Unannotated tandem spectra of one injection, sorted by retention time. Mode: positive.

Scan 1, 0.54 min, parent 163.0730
163.0759   1.000
105.0334   0.756
131.0497   0.137
161.0521   0.090
121.0566   0.084
135.0805   0.067
139.9819   0.064
91.0441   0.055

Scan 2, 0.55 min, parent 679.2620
365.1343   1.000
337.1047   0.415
366.1461   0.150
338.1041   0.070
505.9290   0.037

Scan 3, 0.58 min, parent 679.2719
365.1365   1.000
337.1037   0.548
366.1463   0.189
338.1058   0.181
365.0766   0.076

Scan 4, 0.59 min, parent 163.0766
163.0762   1.000
105.0326   0.647
139.0325   0.099
140.0427   0.096
98.9554   0.079
151.0694   0.071
109.0669   0.068
158.9558   0.068
99.0430   0.065
135.0441   0.065
131.0499   0.059
77.0402   0.054
131.9774   0.051

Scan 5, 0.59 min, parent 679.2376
365.1360   1.000
337.1040   0.500
366.1430   0.275
338.1074   0.180
366.1072   0.053
367.1415   0.043
365.0381   0.035
365.0778   0.034
276.0386   0.031

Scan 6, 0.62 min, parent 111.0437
111.0457   1.000
106.0148   0.234
87.0029   0.068
90.9459   0.060

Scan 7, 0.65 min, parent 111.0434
111.0434   1.000
87.0053   0.175
96.0080   0.149
97.0099   0.088
109.0260   0.043
96.9869   0.026

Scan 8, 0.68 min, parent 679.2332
365.1369   1.000
337.1036   0.613
366.1399   0.182
338.1107   0.069
337.0594   0.050
339.1111   0.046

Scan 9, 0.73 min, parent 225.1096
225.1103   1.000
105.0333   0.188
167.0619   0.143
206.0775   0.131
161.0648   0.106
113.9617   0.094
205.0181   0.092
194.1353   0.085
97.0751   0.080
112.9897   0.078
215.0876   0.078
139.0341   0.076
157.9918   0.076
207.1109   0.076
158.9685   0.071
209.1432   0.071
129.0524   0.069
138.0224   0.067
127.9721   0.064
142.9708   0.062
95.0454   0.060
165.0657   0.060
164.1187   0.057
177.0563   0.055
168.0806   0.053
200.9856   0.053
215.0229   0.053
137.0982   0.051

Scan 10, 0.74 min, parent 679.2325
365.1338   1.000
337.1021   0.522
366.1384   0.204
338.1049   0.134
367.1457   0.064
149.0612   0.040
339.1074   0.037

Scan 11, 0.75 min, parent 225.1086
225.1124   1.000
206.0773   0.215
131.9760   0.106
207.0563   0.106
158.9543   0.103
181.1501   0.097
166.0506   0.094
108.0422   0.091
167.9521   0.091
207.1034   0.091
161.9276   0.088
182.0791   0.085
105.0427   0.076
173.0102   0.076
136.9277   0.073
214.0758   0.067
90.9770   0.064
126.0537   0.064
197.1235   0.061
181.1307   0.058
184.9930   0.058
99.0287   0.055

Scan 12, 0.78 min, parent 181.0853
181.0833   1.000
141.9620   0.167
107.0491   0.133
169.0599   0.127
97.9722   0.120
127.0749   0.120
159.9712   0.107
136.0822   0.103
151.0759   0.103
165.0164   0.103
149.0283   0.100
133.0131   0.087
123.0474   0.083
131.9740   0.083
137.0365   0.070
138.0325   0.053

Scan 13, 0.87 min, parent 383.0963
383.0979   1.000
221.0811   0.154
285.0031   0.151
105.0355   0.128
97.0378   0.125
233.0792   0.121
381.1435   0.121
313.9303   0.111
197.0071   0.108
336.0082   0.105
236.0381   0.102
223.0965   0.098
331.2176   0.098
341.1867   0.098
186.0403   0.095
277.0875   0.092
179.0014   0.089
225.1120   0.089
265.0114   0.085
357.0887   0.085
277.0710   0.082
231.0498   0.079
195.0920   0.075
204.0583   0.075
336.0670   0.075
381.0966   0.075
220.0610   0.072
241.0572   0.072

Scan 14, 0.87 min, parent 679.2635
365.1352   1.000
337.1036   0.410
366.1384   0.206
338.1091   0.096

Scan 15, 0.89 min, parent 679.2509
365.1354   1.000
337.1013   0.452
366.1397   0.112
338.1095   0.081
365.0745   0.033

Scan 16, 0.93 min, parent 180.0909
171.0842   1.000
180.0914   0.761
162.0826   0.149
109.0404   0.132
118.0482   0.112
144.0635   0.107
125.0986   0.075
145.0175   0.064
162.0626   0.059
97.9661   0.056
105.0312   0.054
174.8748   0.054
159.0242   0.051
173.0489   0.051
158.0827   0.049
102.9711   0.047
124.9508   0.047
172.0747   0.047
98.9868   0.044
102.1004   0.044
124.0542   0.044
123.0386   0.041
155.0458   0.041
127.0501   0.039
165.0528   0.039
85.0593   0.037
177.0450   0.037
140.9894   0.036

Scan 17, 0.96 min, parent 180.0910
180.0907   1.000
171.0852   0.754
162.0827   0.120
144.0627   0.073
118.0462   0.068
125.0970   0.068
173.0500   0.044
172.0854   0.041
107.0881   0.038
126.0433   0.031
98.0301   0.027
148.1162   0.027
163.0685   0.027
81.0688   0.026
85.0632   0.025
159.0326   0.025
173.0844   0.025
84.9756   0.024
147.0358   0.024
127.0522   0.023
143.1087   0.023

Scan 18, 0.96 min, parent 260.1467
180.0909   1.000
171.0857   0.596
217.0774   0.182
143.1058   0.150
125.0958   0.140
162.0820   0.115
199.0627   0.084
235.0829   0.049
172.0880   0.043
200.0658   0.043
183.1073   0.042
126.0580   0.038
228.9780   0.037
87.0072   0.034
173.0479   0.034

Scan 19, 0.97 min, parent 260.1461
180.0907   1.000
171.0864   0.789
217.0750   0.297
143.1064   0.270
162.0810   0.174
199.0679   0.167
172.0909   0.103
125.0974   0.090
144.0625   0.088
173.0772   0.068
165.8318   0.060
171.7903   0.057
118.0479   0.054
181.0941   0.054
233.0555   0.051
124.1000   0.047
127.0517   0.046
219.0496   0.044
105.0288   0.041
151.0462   0.041
241.0328   0.041
130.0836   0.040
181.0416   0.039
209.1106   0.039
213.0678   0.039
243.0397   0.039
135.0519   0.036
203.0647   0.034

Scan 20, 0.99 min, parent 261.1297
180.0907   1.000
261.1295   0.869
171.0847   0.353
217.0775   0.147
199.0623   0.090
159.0327   0.070
143.1080   0.062
162.0853   0.060
121.0998   0.059
173.0767   0.054
236.9218   0.051
179.0822   0.042
200.0700   0.041
184.1426   0.040
236.0080   0.039
163.0067   0.038
225.1037   0.038
196.0219   0.036
204.0890   0.036
132.9555   0.035
173.0541   0.032
241.0930   0.032
163.0697   0.030
192.9996   0.030
209.1024   0.030
242.0285   0.030

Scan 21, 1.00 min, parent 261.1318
261.1291   1.000
180.0920   0.511
171.0873   0.272
143.1048   0.125
217.0796   0.105
172.0929   0.060
250.1118   0.058
235.0963   0.057
125.0976   0.052
199.0679   0.046
244.1515   0.046
162.0751   0.045
144.1093   0.042
98.9846   0.036
163.0054   0.034
187.0729   0.034
128.9618   0.031
146.9757   0.031
233.0793   0.030
183.0994   0.029
189.0165   0.029
224.0463   0.029
138.0520   0.028
152.9886   0.028
181.1128   0.028
188.0321   0.028
215.0331   0.028
235.0586   0.028

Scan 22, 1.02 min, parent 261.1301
261.1288   1.000
180.0924   0.134
171.0865   0.128
143.1068   0.076
217.0771   0.056
145.0745   0.046
127.1123   0.037
119.0372   0.034
200.0791   0.033
162.0796   0.032
125.0934   0.031
99.0415   0.030
183.1004   0.030
199.0375   0.030
243.0461   0.027
160.9877   0.024
215.0550   0.022
123.0408   0.021
160.0556   0.021
200.9883   0.021
85.0622   0.021
163.0045   0.021
199.0033   0.021
205.1112   0.021
162.9854   0.020
170.9706   0.020
157.0200   0.019
182.0910   0.019

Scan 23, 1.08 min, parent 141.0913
97.0650   1.000
141.0891   0.710
127.0519   0.497
123.0825   0.320
97.9675   0.188
98.0671   0.138
113.9624   0.118
126.0200   0.115
118.0548   0.098
123.0474   0.087
121.0517   0.084
99.0887   0.081
125.0581   0.073
125.0813   0.073
127.9746   0.067
139.0561   0.067
118.9685   0.065
131.9758   0.065
80.9439   0.059
126.0446   0.059
136.9527   0.056
116.9739   0.051
116.9545   0.045
117.8508   0.045

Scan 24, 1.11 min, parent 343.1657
163.0746   1.000
105.0343   0.212
181.0833   0.122
183.0977   0.096
181.0505   0.039
164.0768   0.037
277.0338   0.032
283.0226   0.032
114.0337   0.031
263.0691   0.031

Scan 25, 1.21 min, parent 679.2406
365.1358   1.000
337.1041   0.588
366.1399   0.169
338.1078   0.104
339.1090   0.054
392.9189   0.032

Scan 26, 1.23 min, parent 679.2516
365.1360   1.000
337.1063   0.482
366.1378   0.151
338.1124   0.084
367.1405   0.064

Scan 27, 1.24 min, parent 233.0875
197.0100   1.000
209.0658   0.650
179.7898   0.350
164.0770   0.340
193.9323   0.268
105.0320   0.247
105.0450   0.247
181.1577   0.247
218.0643   0.227
194.9069   0.216
86.0450   0.206
95.0840   0.206
226.0646   0.196
173.0477   0.186
179.0049   0.186
190.0616   0.165

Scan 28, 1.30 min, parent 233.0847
105.0316   1.000
218.0746   0.549
221.0659   0.398
209.0614   0.380
160.9883   0.318
139.0526   0.292
219.0707   0.265
215.0167   0.248
216.0413   0.248
164.9655   0.239
200.9896   0.239
192.8908   0.230
200.9303   0.221
144.1021   0.212
186.1473   0.203
167.0215   0.195
197.0166   0.177
83.9749   0.150
207.0516   0.142

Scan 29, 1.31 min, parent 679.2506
365.1352   1.000
337.1042   0.410
366.1395   0.256
338.1086   0.104
365.0574   0.034

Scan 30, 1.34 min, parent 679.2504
365.1360   1.000
337.1039   0.461
366.1397   0.124
338.1055   0.065
337.0049   0.040

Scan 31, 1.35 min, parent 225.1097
225.1069   1.000
207.1355   0.144
210.1523   0.082
210.0657   0.076
218.9613   0.076
110.0960   0.073
154.9405   0.070
135.0785   0.068
188.0778   0.068
215.0663   0.068
211.1604   0.065
107.0414   0.059
143.9613   0.059
182.9821   0.059
208.1319   0.059
105.0330   0.056
190.0930   0.056
207.9878   0.056
88.9540   0.054
122.9722   0.054
197.0081   0.054
219.0530   0.054
221.0322   0.054
178.0305   0.051
182.9042   0.051
200.9816   0.045

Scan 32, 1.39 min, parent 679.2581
365.1366   1.000
337.1031   0.513
366.1371   0.209
338.1061   0.124
367.1469   0.038
366.0987   0.032
139.0371   0.031

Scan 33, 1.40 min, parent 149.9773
149.9759   1.000
105.0342   0.422
132.0031   0.320
87.9205   0.138
122.0214   0.095

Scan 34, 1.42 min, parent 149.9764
105.0343   1.000
149.9777   0.288
106.0347   0.216
115.0097   0.115
126.0438   0.088
147.0569   0.085
123.0222   0.075
137.0367   0.073
138.0458   0.070
130.0301   0.068
121.0228   0.048

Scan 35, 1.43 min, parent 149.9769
105.0342   1.000
149.9773   0.748
106.0154   0.109
118.0501   0.106
112.0439   0.095
86.0114   0.092
146.0242   0.087
123.0775   0.078
126.9889   0.078
105.0608   0.073
136.9947   0.070
132.9504   0.064
104.0061   0.062
132.9693   0.059
80.9909   0.050
115.9991   0.045

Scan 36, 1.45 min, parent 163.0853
105.0313   1.000
129.0392   0.263
137.0941   0.250
131.9780   0.218
139.0219   0.218
130.0370   0.115
142.9946   0.115

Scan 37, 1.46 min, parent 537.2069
337.1092   1.000
225.1102   0.345
338.1073   0.219
365.1585   0.094
226.1096   0.088
325.1340   0.087
339.1181   0.078
261.0702   0.054
312.9030   0.051
192.9436   0.049
324.0800   0.048
331.1049   0.048
429.8083   0.048
433.1282   0.048
169.0057   0.046
225.7879   0.046
273.0385   0.046
350.0318   0.046
498.4897   0.046
385.0903   0.044
403.0558   0.044
105.0310   0.043
145.0480   0.041
292.9818   0.041
488.0999   0.041
175.9859   0.039
208.0474   0.039
261.9782   0.039

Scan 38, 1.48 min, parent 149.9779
105.0329   1.000
149.9768   0.851
132.0036   0.114
126.0480   0.101
122.0213   0.086
106.0367   0.076
77.0395   0.073
118.9347   0.068
118.0079   0.066

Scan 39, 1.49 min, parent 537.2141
337.1058   1.000
338.1087   0.265
225.1082   0.133
215.0244   0.063
365.1354   0.057
337.0435   0.045
520.2579   0.039
299.0746   0.037
357.1007   0.036
476.0980   0.034
147.0471   0.033
231.1275   0.033
140.0410   0.032
346.2547   0.032
149.0632   0.031
223.0437   0.030
377.0272   0.030

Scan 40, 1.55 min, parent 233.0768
233.0784   1.000
105.0334   0.117
206.9390   0.045
228.9623   0.042
163.0765   0.037
181.0824   0.035
144.9600   0.034
218.0729   0.034
213.1284   0.032
214.9644   0.031
215.0251   0.028
174.1089   0.026
209.0669   0.026
227.9898   0.025
151.0940   0.023
223.0939   0.022
160.9884   0.021
163.0267   0.021
97.0665   0.020
128.0724   0.020
162.9700   0.018
197.0132   0.017

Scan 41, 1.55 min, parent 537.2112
337.1045   1.000
338.1088   0.197
225.1091   0.116
223.0933   0.093
365.1396   0.037
339.1221   0.033
219.0160   0.031

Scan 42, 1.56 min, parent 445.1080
445.1082   1.000
233.0816   0.191
337.0982   0.111
311.0500   0.101
285.0394   0.093
331.0594   0.088
361.1749   0.083
149.0246   0.075
334.0923   0.075
241.0675   0.072
139.0375   0.070
223.0291   0.070
256.1511   0.070
372.1171   0.070
149.0640   0.067
191.0237   0.067
247.0054   0.067
249.0394   0.067
443.3344   0.067
102.0911   0.065
155.0711   0.065
162.9868   0.065
183.0323   0.065
367.9902   0.065
291.0839   0.062
439.4749   0.062
116.9887   0.059
323.0673   0.059

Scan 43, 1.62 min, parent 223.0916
223.0948   1.000
135.0327   0.031
172.9478   0.031
178.0122   0.022
178.1207   0.021
205.0427   0.020
122.1043   0.019
105.0298   0.018
147.0441   0.016
199.9874   0.013
207.0678   0.013
135.0800   0.012
182.9919   0.012
205.0823   0.012
119.9527   0.010
160.8070   0.010

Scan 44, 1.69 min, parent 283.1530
244.0533   1.000
265.1354   0.949
260.1234   0.846
105.0337   0.795
220.0653   0.795
255.0512   0.744
233.0386   0.718
142.1222   0.692
221.0821   0.667
281.1907   0.667
99.0803   0.641
130.0280   0.641
149.1322   0.641
265.1093   0.641
97.0662   0.590
143.0705   0.590
173.0108   0.590
205.0422   0.590
209.0619   0.590
124.0345   0.564
152.0456   0.539
223.1023   0.539
261.0758   0.539
163.0755   0.513
179.0029   0.513
222.2361   0.513
257.0525   0.487
256.8740   0.461

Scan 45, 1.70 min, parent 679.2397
365.1357   1.000
337.1076   0.451
366.1387   0.176
338.1066   0.109
364.8776   0.032

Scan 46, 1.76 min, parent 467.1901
467.1920   1.000
449.1956   0.117
371.0745   0.115
281.1422   0.112
347.1675   0.112
236.9030   0.092
160.9934   0.087
464.2236   0.084
300.9652   0.082
337.0870   0.079
235.1048   0.077
441.7243   0.074
81.0691   0.069
209.0388   0.069
163.0740   0.066
301.1346   0.066
340.9889   0.064
235.0450   0.061
323.1197   0.061
340.1344   0.061
398.1130   0.061
334.1393   0.056
243.0926   0.054
365.1384   0.054
149.0608   0.051
222.9331   0.051
223.0192   0.051
251.0362   0.051

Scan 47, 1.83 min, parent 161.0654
161.0644   1.000
138.0333   0.145
126.0447   0.100
123.0784   0.093
143.9577   0.086
123.0386   0.083
148.0572   0.073
131.9739   0.062

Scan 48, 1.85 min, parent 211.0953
149.0582   1.000
105.0332   0.215
211.0934   0.204
109.0654   0.107
150.0682   0.088
124.0749   0.086
175.0993   0.082
110.9778   0.069
106.0276   0.062
178.0786   0.060
97.0598   0.058
165.0929   0.058
176.0642   0.058
133.1016   0.056
190.0774   0.056
194.1374   0.056
81.0319   0.054
107.0836   0.049
109.1031   0.049
121.0929   0.049
190.9613   0.045
150.0386   0.041
176.9829   0.041
204.9624   0.041
97.9904   0.039
168.0271   0.036
149.0246   0.034
186.9648   0.034

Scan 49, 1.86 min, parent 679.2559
365.1365   1.000
337.1010   0.820
366.1368   0.187
338.1077   0.179
365.0591   0.048
521.0133   0.038
149.0575   0.035
218.0249   0.033
337.0422   0.032
496.0387   0.031
512.3553   0.030

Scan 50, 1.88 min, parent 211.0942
149.0593   1.000
211.0970   0.836
105.0336   0.345
193.1338   0.152
99.0425   0.114
166.1003   0.094
178.0776   0.092
150.0603   0.083
194.1388   0.081
99.0823   0.078
84.0465   0.074
166.0521   0.067
198.0705   0.067
206.9696   0.065
168.9955   0.058
106.0345   0.056
81.0343   0.054
129.9688   0.054
139.0910   0.052
209.0983   0.049
130.9958   0.047
144.1094   0.040

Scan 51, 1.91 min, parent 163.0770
163.0753   1.000
105.0324   0.428
140.0597   0.133
117.0553   0.100
122.0667   0.097
100.0464   0.081
136.0818   0.072
106.0351   0.064
145.0127   0.050

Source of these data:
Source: Homo sapiens
Mass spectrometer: maXis
Study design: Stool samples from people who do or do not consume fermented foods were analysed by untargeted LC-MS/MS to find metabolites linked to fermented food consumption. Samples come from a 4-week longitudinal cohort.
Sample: material: feces
Data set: Danone fermentation study
